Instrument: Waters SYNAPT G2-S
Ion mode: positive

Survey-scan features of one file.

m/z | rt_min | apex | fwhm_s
761.226 | 19.40 | 1.4e3 | 10
159.008 | 19.41 | 2.2e3 | 191
262.980 | 19.43 | 6.2e2 | 37
360.962 | 19.43 | 4.6e2 | 3
460.477 | 19.46 | 5.3e2 | 13
528.513 | 19.57 | 4.8e2 | 62
187.075 | 19.62 | 5.3e2 | 57
322.990 | 19.62 | 4.6e2 | 22
496.952 | 19.65 | 5.4e2 | 14
360.956 | 19.65 | 5.2e2 | 28
762.221 | 19.66 | 5.9e2 | 9
214.954 | 19.68 | 9.2e2 | 89
114.893 | 19.70 | 4.8e2 | 5
836.236 | 19.72 | 6.9e2 | 42
420.970 | 19.75 | 5.4e2 | 16
800.246 | 19.77 | 1.7e3 | 98
100.076 | 19.77 | 5.8e2 | 17
232.920 | 19.78 | 6.6e2 | 55
706.140 | 19.78 | 4.9e2 | 10
436.943 | 19.84 | 8.4e2 | 61
260.957 | 19.84 | 7.8e2 | 67
802.247 | 19.84 | 7.3e2 | 13
125.025 | 19.84 | 5.7e2 | 6
338.967 | 19.85 | 2.3e3 | 93
537.165 | 19.85 | 8.0e2 | 38
496.956 | 19.85 | 6.6e2 | 13
414.953 | 19.87 | 1.6e3 | 56
102.968 | 19.89 | 7.8e2 | 114
530.527 | 19.95 | 5.1e2 | 97
802.243 | 20.10 | 6.1e2 | 5
366.407 | 20.10 | 5.1e2 | 7
708.128 | 20.16 | 5.1e2 | 38
436.937 | 20.16 | 4.8e2 | 9
376.935 | 20.20 | 6.0e2 | 8
460.478 | 20.20 | 5.4e2 | 31
613.172 | 20.25 | 7.2e2 | 9
538.164 | 20.25 | 5.5e2 | 37
762.217 | 20.30 | 9.3e2 | 37
278.955 | 20.30 | 4.9e2 | 6
836.244 | 20.36 | 5.4e2 | 10
402.408 | 20.39 | 5.6e2 | 9
802.247 | 20.45 | 5.2e2 | 14
762.209 | 20.52 | 5.5e2 | 7
528.512 | 20.68 | 4.8e2 | 48
708.127 | 20.69 | 5.0e2 | 10
708.127 | 20.76 | 4.7e2 | 33
836.235 | 20.81 | 6.6e2 | 39
143.030 | 20.84 | 6.0e2 | 37
762.208 | 20.86 | 5.7e2 | 7
401.214 | 21.01 | 5.2e2 | 8
688.201 | 21.04 | 5.8e2 | 14
781.152 | 21.16 | 8.8e2 | 10
551.621 | 21.16 | 5.1e2 | 13
785.228 | 21.18 | 5.3e2 | 61
415.035 | 21.26 | 5.0e2 | 10
782.148 | 21.31 | 6.1e2 | 14
708.129 | 21.34 | 4.9e2 | 25
802.242 | 21.41 | 6.4e2 | 21
341.017 | 21.48 | 5.6e2 | 47
124.024 | 21.53 | 1.1e3 | 94
781.145 | 21.56 | 1.5e3 | 16
799.250 | 21.63 | 1.3e3 | 12
551.630 | 21.65 | 1.0e3 | 57
355.071 | 21.66 | 7.3e2 | 17
269.304 | 21.66 | 5.6e2 | 11
360.956 | 21.66 | 4.6e2 | 9
835.248 | 21.72 | 7.2e2 | 9
782.150 | 21.72 | 5.1e2 | 16
188.177 | 21.75 | 5.6e2 | 6
530.526 | 21.75 | 4.7e2 | 71
781.156 | 21.80 | 6.8e2 | 14
762.224 | 21.81 | 6.0e2 | 28
528.512 | 21.86 | 5.2e2 | 69
688.206 | 22.06 | 6.6e2 | 11
801.244 | 22.10 | 1.1e3 | 81
171.149 | 22.13 | 5.4e2 | 20
570.594 | 22.17 | 5.1e2 | 20
708.128 | 22.18 | 5.9e2 | 32
376.931 | 22.18 | 5.0e2 | 23
836.236 | 22.20 | 7.5e2 | 54
782.148 | 22.20 | 6.5e2 | 39
782.152 | 22.24 | 5.0e2 | 11
538.162 | 22.25 | 6.2e2 | 34
763.218 | 22.35 | 4.6e2 | 22
802.243 | 22.37 | 5.8e2 | 17
762.211 | 22.45 | 7.3e2 | 17
708.126 | 22.47 | 4.7e2 | 12
708.129 | 22.54 | 4.6e2 | 18
836.231 | 22.64 | 5.6e2 | 9
570.594 | 22.65 | 5.7e2 | 5
688.193 | 22.67 | 7.4e2 | 4
836.242 | 22.72 | 6.2e2 | 8
802.250 | 22.79 | 5.1e2 | 5
707.119 | 22.79 | 4.7e2 | 15
835.251 | 22.96 | 6.3e2 | 10
401.217 | 23.01 | 5.0e2 | 54
530.528 | 23.04 | 4.8e2 | 63
538.164 | 23.06 | 5.4e2 | 20
762.218 | 23.08 | 9.7e2 | 23
570.596 | 23.08 | 5.2e2 | 19
782.148 | 23.09 | 6.7e2 | 26
836.231 | 23.11 | 5.5e2 | 14
402.409 | 23.16 | 5.8e2 | 48
262.981 | 23.24 | 5.6e2 | 8
488.509 | 23.28 | 5.0e2 | 51
389.396 | 23.29 | 5.1e2 | 10
836.241 | 23.33 | 7.9e2 | 31
176.875 | 23.33 | 6.5e2 | 26
802.253 | 23.33 | 5.1e2 | 8
130.159 | 23.33 | 4.9e2 | 36
112.896 | 23.36 | 1.0e3 | 137
631.112 | 23.36 | 4.6e2 | 39
139.915 | 23.38 | 5.3e2 | 49
338.968 | 23.43 | 5.5e2 | 28
389.397 | 23.53 | 5.3e2 | 18
613.189 | 23.55 | 5.0e2 | 10
528.512 | 23.55 | 4.7e2 | 12
355.071 | 23.60 | 7.7e2 | 12
182.191 | 23.60 | 4.7e2 | 29
782.144 | 23.85 | 4.8e2 | 11
781.139 | 23.92 | 6.8e2 | 14
836.248 | 23.95 | 4.9e2 | 5
782.149 | 24.00 | 5.9e2 | 30
530.526 | 24.08 | 5.0e2 | 39
341.018 | 24.15 | 5.2e2 | 27
401.217 | 24.21 | 4.8e2 | 6
762.224 | 24.23 | 6.3e2 | 25
688.205 | 24.23 | 5.3e2 | 8
335.340 | 24.25 | 5.2e2 | 17
707.119 | 24.25 | 4.7e2 | 6
139.915 | 24.42 | 5.4e2 | 21
551.633 | 24.57 | 7.5e2 | 7
836.233 | 24.79 | 6.5e2 | 15
785.233 | 24.87 | 4.8e2 | 6
